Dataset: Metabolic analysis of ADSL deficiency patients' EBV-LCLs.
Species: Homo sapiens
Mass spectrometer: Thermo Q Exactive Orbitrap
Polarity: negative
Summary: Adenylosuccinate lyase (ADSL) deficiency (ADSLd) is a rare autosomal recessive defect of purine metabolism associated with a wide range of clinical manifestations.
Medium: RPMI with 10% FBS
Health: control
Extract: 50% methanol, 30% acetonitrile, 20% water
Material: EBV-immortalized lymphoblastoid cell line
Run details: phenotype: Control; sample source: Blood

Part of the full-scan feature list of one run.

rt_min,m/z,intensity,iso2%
11.13,107.934,3.0e5,-
11.13,266.041,2.2e5,-
11.13,136.962,1.6e5,-
11.13,174.947,1.5e5,-
11.13,328.042,1.2e5,-
11.13,240.144,1.1e5,-
11.13,98.974,1.1e5,-
11.13,214.833,9.1e4,-
11.13,124.002,7.4e4,-
11.13,166.040,6.0e4,-
11.15,103.999,7.7e5,-
11.15,449.108,2.6e5,-
11.15,365.125,1.8e5,-
11.15,138.980,1.7e5,-
11.15,548.192,9.2e4,-
11.15,196.867,8.8e4,-
11.15,306.034,7.4e4,-
11.15,134.037,6.7e4,-
11.15,155.983,6.5e4,-
11.17,104.035,3.9e5,-
11.17,118.952,2.0e5,-
11.17,123.057,1.0e5,-
11.17,244.034,8.8e4,-
11.17,137.036,8.6e4,-
11.17,166.027,7.9e4,-
11.17,241.218,7.2e4,-
11.17,218.035,6.6e4,-
11.19,125.900,3.3e5,-
11.19,92.022,1.6e5,-
11.19,243.099,8.2e4,-
11.19,152.072,7.6e4,-
11.19,219.143,6.7e4,-
11.19,130.096,6.5e4,-
11.19,264.161,6.3e4,-
11.22,138.020,9.0e5,-
11.22,118.051,2.4e5,-
11.22,193.072,1.6e5,-
11.22,471.090,1.2e5,-
11.22,125.097,9.8e4,-
11.22,131.071,8.8e4,-
11.22,199.134,8.0e4,-
11.22,103.015,6.7e4,-
11.22,126.056,6.5e4,-
11.22,217.083,6.2e4,-
11.22,167.035,6.2e4,-
11.24,98.025,6.1e5,-
11.24,131.046,3.7e5,-
11.24,154.062,1.8e5,-
11.24,227.202,1.3e5,-
11.24,304.061,1.2e5,-
11.24,211.134,1.1e5,-
11.24,350.024,1.0e5,-
11.24,120.067,8.5e4,-
11.24,184.038,8.5e4,-
11.24,343.092,6.0e4,-
11.24,110.000,5.9e4,-
11.26,164.035,2.2e5,-
11.26,234.158,1.5e5,-
11.26,119.035,1.0e5,-
11.26,219.164,9.7e4,-
11.26,180.067,7.4e4,-
11.26,144.030,5.8e4,-
11.28,112.041,3.1e5,-
11.28,175.025,8.8e4,-
11.28,343.064,8.3e4,-
11.28,185.046,7.5e4,-
11.28,120.046,7.3e4,-
11.28,372.006,7.0e4,-
11.28,149.046,6.0e4,-
11.30,95.980,6.6e5,-
11.30,129.092,5.7e5,-
11.30,363.091,1.1e5,-
11.30,94.030,1.0e5,-
11.30,207.051,7.1e4,-
11.32,300.049,7.1e5,-
11.32,404.105,4.4e5,-
11.32,319.126,4.3e5,-
11.32,96.977,4.3e5,-
11.32,334.126,3.3e5,-
11.32,190.018,1.3e5,-
11.32,377.086,8.9e4,-
11.34,236.078,2.3e5,-
11.34,423.034,9.1e4,-
11.34,220.083,6.9e4,-
11.34,262.145,5.9e4,-
11.38,94.993,9.9e4,-
11.38,83.036,7.3e4,-
11.38,84.991,6.3e4,-
11.38,350.041,6.1e4,-
11.40,90.971,8.6e5,-
11.40,154.947,7.5e5,-
11.40,76.970,4.3e5,-
11.40,229.083,1.1e5,-
11.40,400.869,7.7e4,-
11.40,181.072,7.1e4,-
11.40,155.947,6.7e4,-
11.40,210.932,6.5e4,-
11.43,171.006,7.4e5,-
11.43,232.925,5.8e5,-
11.43,173.957,5.7e5,-
11.43,174.955,3.4e5,-
11.43,125.900,2.3e5,-
11.43,140.919,1.4e5,-
11.43,208.935,1.2e5,-
11.43,328.880,8.5e4,-
11.43,180.813,7.8e4,-
11.43,206.047,7.3e4,-
11.43,234.922,7.3e4,-
11.43,108.022,6.7e4,-
11.43,310.902,6.3e4,-
11.43,283.079,6.1e4,-
11.45,144.975,6.2e5,-
11.45,80.012,4.6e5,-
11.45,162.960,4.5e5,-
11.45,78.919,2.5e5,-
11.45,252.884,1.2e5,-
11.45,170.082,8.8e4,-
11.45,222.765,7.0e4,-
11.47,73.030,6.0e5,-
11.47,274.105,4.9e5,-
11.47,76.970,3.9e5,-
11.47,195.906,3.2e5,-
11.47,272.883,3.1e5,-
11.47,235.954,2.5e5,-
11.47,294.904,1.9e5,-
11.47,146.966,1.4e5,-
11.47,334.897,1.4e5,-
11.47,254.882,1.3e5,-
11.47,117.929,1.3e5,-
11.47,233.925,1.2e5,-
11.47,219.164,1.1e5,-
11.47,206.950,1.1e5,-
11.47,313.931,1.1e5,-
11.47,262.908,1.0e5,-
11.47,192.911,1.0e5,-
11.47,253.050,9.3e4,-
11.47,196.903,9.2e4,-
11.49,138.020,8.9e5,-
11.49,228.932,4.5e5,-
11.49,122.968,1.9e5,-
11.49,142.917,1.4e5,-
11.49,178.815,1.4e5,-
11.49,222.915,1.4e5,-
11.49,94.993,1.2e5,-
11.49,140.978,8.8e4,-
11.51,193.035,4.2e5,-
11.51,80.917,2.9e5,-
11.51,188.939,2.0e5,-
11.51,176.817,1.0e5,-
11.51,132.868,1.0e5,-
11.51,312.915,6.3e4,-
11.51,153.092,6.0e4,-
11.53,323.029,5.9e5,-
11.53,487.101,3.3e5,-
11.53,184.968,2.6e5,-
11.53,166.957,1.8e5,-
11.53,558.065,1.5e5,-
11.53,268.925,7.1e4,-
11.53,224.916,6.1e4,-
11.53,134.865,6.0e4,-
11.55,103.004,1.9e5,-
11.55,203.067,1.2e5,-
11.55,259.023,9.9e4,-
11.55,171.041,7.5e4,-
11.55,259.083,6.2e4,-
11.55,128.072,6.1e4,-
11.55,109.030,6.1e4,-
11.57,134.047,6.5e5,-
11.57,103.040,2.5e5,-
11.57,177.092,1.1e5,-
11.57,284.268,9.4e4,-
11.57,116.960,8.3e4,-
11.57,94.984,7.3e4,-
11.57,179.032,7.0e4,-
11.57,307.167,6.1e4,-
11.57,269.213,5.9e4,-
11.59,114.056,8.5e5,-
11.59,429.059,3.8e5,-
11.59,113.025,1.6e5,-
11.59,221.012,1.5e5,-
11.59,260.089,1.0e5,-
11.59,74.994,9.1e4,-
11.59,137.024,8.7e4,-
11.59,223.029,8.7e4,-
11.59,258.039,7.1e4,-
11.59,269.088,6.8e4,-
11.62,134.961,1.0e5,-
11.62,239.017,9.0e4,-
11.62,239.129,7.0e4,-
11.62,111.045,6.8e4,-
11.62,317.001,6.0e4,-
11.64,168.991,5.8e5,-
11.64,258.982,5.4e5,96
11.64,201.038,4.9e5,-
11.64,349.162,2.7e5,-
11.64,225.062,2.6e5,-
11.64,263.039,2.3e5,-
11.64,241.031,2.0e5,-
11.64,177.040,1.5e5,-
11.64,239.023,1.3e5,-
11.64,229.072,9.8e4,-
11.64,219.186,9.7e4,-
11.64,166.996,9.6e4,-
11.64,285.021,8.7e4,-
11.64,325.126,6.6e4,-
11.66,242.052,7.2e5,-
11.66,99.009,3.0e5,-
11.66,222.062,2.1e5,-
11.66,639.049,1.7e5,-
11.66,125.025,1.5e5,-
11.66,219.049,1.2e5,-
11.66,245.028,1.2e5,-
11.66,651.043,1.1e5,-
11.66,246.968,1.1e5,-
11.66,644.024,8.0e4,-
11.66,239.078,7.9e4,-
11.66,249.171,7.6e4,-
11.66,712.040,6.3e4,-
11.66,625.050,5.9e4,-
11.68,105.936,4.5e5,-
11.68,417.189,3.8e5,-
11.68,136.991,3.3e5,-
11.68,392.566,2.8e5,-
11.68,672.022,1.4e5,-
11.68,179.081,1.3e5,-
11.68,278.982,1.1e5,-
11.68,628.558,1.1e5,-
11.68,235.014,1.1e5,-
11.68,494.048,9.8e4,-
11.68,97.030,7.9e4,-
11.68,257.034,7.2e4,-
11.68,245.103,6.8e4,-
11.68,141.056,6.6e4,-
11.68,223.046,5.8e4,-
11.70,125.900,2.9e5,-
11.70,78.959,1.9e5,-
11.70,179.050,1.5e5,-
11.70,201.077,1.0e5,-
11.70,179.030,8.3e4,-
11.70,199.061,7.8e4,-
11.70,243.088,7.7e4,-
11.70,179.036,7.6e4,-
11.70,244.119,6.8e4,-
11.70,179.042,6.7e4,-
11.70,162.049,6.3e4,-
11.70,233.078,6.2e4,-
11.72,90.972,8.6e5,-
11.72,650.040,4.2e5,-
11.72,232.011,1.9e5,-
11.72,159.030,1.1e5,-
11.72,192.018,1.1e5,-
11.72,194.082,1.0e5,-
11.72,141.019,9.9e4,-
11.72,411.091,8.7e4,-
11.72,321.508,5.9e4,-
11.76,273.039,1.2e5,-
11.76,189.077,7.4e4,-
11.76,207.088,6.4e4,-
11.76,140.986,6.1e4,-
11.79,233.925,8.5e4,-
11.79,174.962,8.1e4,-
11.81,116.929,8.2e5,-
11.81,232.925,5.4e5,-
11.81,613.141,4.0e5,-
11.81,156.943,2.6e5,-
11.81,126.905,1.7e5,-
11.81,334.897,1.3e5,-
11.81,294.904,1.1e5,-
11.81,112.052,9.7e4,-
11.81,262.908,9.3e4,-
11.81,143.916,8.2e4,-
11.81,310.902,6.8e4,-
11.81,155.947,6.4e4,-
11.81,234.922,6.2e4,-
11.83,195.906,2.6e5,-
11.83,206.950,1.2e5,-
11.83,146.966,1.1e5,-
11.83,192.911,1.0e5,-
11.83,83.036,7.0e4,-
11.83,196.903,6.4e4,-
11.83,312.915,6.3e4,-
11.83,400.869,6.1e4,-
11.83,328.880,5.9e4,-
11.85,76.970,3.7e5,-
11.85,125.900,2.2e5,-
11.85,142.917,1.4e5,-
11.85,313.932,1.0e5,-
11.87,224.916,1.8e5,-
11.87,369.022,1.5e5,-
11.87,140.919,1.4e5,-
11.87,161.994,1.1e5,-
11.87,267.958,9.3e4,-
11.87,222.765,9.0e4,-
11.89,103.999,7.0e5,-
11.89,229.012,4.1e5,-
11.89,158.944,2.7e5,-
11.89,172.025,2.2e5,-
11.89,238.911,1.6e5,-
11.89,111.009,1.5e5,-
11.89,140.035,1.1e5,-
11.89,231.051,7.9e4,-
11.89,192.920,7.5e4,-
11.89,224.763,6.0e4,-
11.91,170.997,8.9e5,-
11.91,252.924,4.2e5,-
11.91,182.997,2.4e5,-
11.91,198.992,2.2e5,-
11.91,194.901,2.2e5,-
11.91,199.007,1.5e5,-
11.91,216.981,1.4e5,-
11.91,217.989,9.8e4,-
11.93,114.056,8.1e5,-
11.93,197.895,4.9e5,-
11.93,85.030,3.2e5,-
11.93,178.884,3.0e5,-
11.93,326.989,1.8e5,-
11.93,180.067,1.2e5,-
11.95,445.017,3.8e5,-
11.95,234.914,2.4e5,-
11.95,259.971,2.2e5,-
11.95,219.978,1.5e5,-
11.95,297.956,1.1e5,-
11.95,296.869,1.1e5,-
11.95,207.103,1.1e5,-
11.95,164.957,5.9e4,-
11.98,314.881,8.8e5,-
11.98,96.965,7.0e5,-
11.98,531.920,2.5e5,-
11.98,335.966,2.2e5,-
11.98,171.848,1.5e5,-
12.00,394.847,7.0e5,-
12.00,352.891,4.5e5,-
12.00,474.813,2.3e5,-
12.00,176.951,2.2e5,-
12.00,436.828,2.1e5,-
12.00,433.943,1.8e5,-
12.00,78.955,1.2e5,-
12.02,96.995,2.4e5,-
12.02,220.900,1.1e5,-
12.04,194.915,3.4e5,-
12.04,513.823,2.7e5,-
12.04,176.959,2.6e5,-
12.04,652.757,2.3e5,-
12.04,404.054,2.2e5,-
12.04,132.997,1.4e5,-
12.04,185.902,1.2e5,-
12.06,73.030,5.2e5,-
12.08,71.014,4.8e5,-
12.08,176.911,3.2e5,-
12.08,73.233,9.1e4,-
12.10,194.973,7.9e5,-
12.10,80.965,4.9e5,-
12.10,194.934,4.1e5,-
12.10,96.892,2.7e5,-
12.10,116.035,2.6e5,-
12.10,322.045,2.4e5,-
12.12,608.837,7.8e5,-
12.12,98.025,7.0e5,-
12.12,143.071,3.1e5,-
12.12,202.072,2.4e5,-
12.12,216.916,1.1e5,-
12.12,91.988,9.3e4,-
12.14,684.832,4.1e5,-
12.14,169.850,4.1e5,-
12.14,356.862,3.3e5,-
12.14,256.918,2.9e5,-
12.14,782.810,2.4e5,-
12.16,523.999,8.0e5,-
12.16,432.857,5.2e5,-
12.16,621.977,4.5e5,-
12.16,392.905,3.6e5,-
12.16,428.847,3.6e5,-
12.16,632.782,2.8e5,-
12.16,142.975,1.5e5,-
12.18,259.022,8.5e5,-
12.18,176.942,5.6e5,-
12.18,194.925,3.9e5,-
12.18,176.951,2.6e5,-
12.18,624.802,1.3e5,-
12.18,134.943,1.1e5,-
12.21,308.058,6.7e5,-
12.21,195.950,5.8e5,-
12.21,96.996,5.3e5,-
12.21,177.092,1.2e5,-
12.23,194.961,4.9e5,-
12.23,357.000,3.5e5,-
12.23,96.952,3.1e5,-
12.23,195.021,2.2e5,-
12.23,194.982,2.0e5,-
12.23,194.929,2.0e5,-
12.23,92.022,1.8e5,-
12.25,176.944,7.6e5,-
12.25,255.913,5.7e5,-
12.25,152.986,3.9e5,-
12.25,256.910,3.8e5,-
12.25,78.957,3.1e5,-
12.25,234.914,2.7e5,-
12.25,406.035,2.1e5,-
12.25,97.047,2.1e5,-
12.25,110.025,8.2e4,-
